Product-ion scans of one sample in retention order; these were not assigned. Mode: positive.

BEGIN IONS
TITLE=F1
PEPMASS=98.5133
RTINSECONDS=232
87.006 999
96.009 669
78.002 524
83.000 220
95.014 165
90.949 95
END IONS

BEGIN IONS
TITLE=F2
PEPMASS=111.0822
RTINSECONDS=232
87.005 999
96.010 864
111.081 634
83.000 199
88.007 167
88.025 159
78.001 153
99.015 138
97.028 133
105.015 126
END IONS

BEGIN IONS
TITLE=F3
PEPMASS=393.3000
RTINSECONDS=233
393.299 999
380.463 194
328.995 182
221.063 175
252.145 163
351.072 156
144.994 148
251.087 148
375.034 148
291.022 144
END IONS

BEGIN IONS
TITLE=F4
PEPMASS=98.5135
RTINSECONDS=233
96.011 999
87.005 825
79.021 166
80.941 115
97.010 101
END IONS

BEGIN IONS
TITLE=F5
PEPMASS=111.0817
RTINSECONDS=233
87.006 999
96.010 704
111.083 580
99.015 235
93.023 142
98.010 133
75.011 101
93.008 91
97.010 83
90.951 71
END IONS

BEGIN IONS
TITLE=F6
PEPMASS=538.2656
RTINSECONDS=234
201.126 999
230.125 320
215.140 316
229.121 308
286.144 271
325.126 264
498.493 227
395.789 212
389.121 208
472.201 204
END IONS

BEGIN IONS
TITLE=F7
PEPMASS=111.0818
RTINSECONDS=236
87.007 999
96.011 935
111.083 760
93.020 233
88.006 154
88.024 126
84.018 111
99.019 105
97.008 90
98.005 90
END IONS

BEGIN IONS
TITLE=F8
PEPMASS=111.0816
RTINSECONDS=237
87.006 999
96.010 949
111.082 850
78.001 579
97.005 162
87.108 110
99.014 92
86.924 90
82.998 88
93.023 81
END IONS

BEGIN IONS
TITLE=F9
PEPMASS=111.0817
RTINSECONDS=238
87.006 999
96.011 525
111.081 411
78.001 173
75.011 172
99.011 118
79.019 115
102.027 66
88.005 63
98.989 58
END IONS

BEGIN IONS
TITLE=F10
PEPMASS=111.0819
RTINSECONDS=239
87.006 999
111.082 275
96.012 247
78.001 232
88.007 125
82.998 110
98.008 94
105.018 83
97.031 80
93.023 58
END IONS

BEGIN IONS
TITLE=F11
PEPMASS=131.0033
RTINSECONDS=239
126.046 999
118.050 892
97.011 839
112.025 839
88.914 803
105.045 803
99.004 660
88.013 571
85.049 500
113.968 482
END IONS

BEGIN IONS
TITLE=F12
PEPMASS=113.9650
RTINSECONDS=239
92.001 999
113.965 687
100.009 407
90.949 387
91.004 324
81.998 221
95.049 194
82.996 190
99.016 154
102.979 146
END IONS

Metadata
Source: Mus musculus
Instrument: maXis 4G
Preparation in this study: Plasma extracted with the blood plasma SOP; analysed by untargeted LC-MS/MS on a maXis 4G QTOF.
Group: germ-free mouse
Project: Nobel twin study blood plasma
Repository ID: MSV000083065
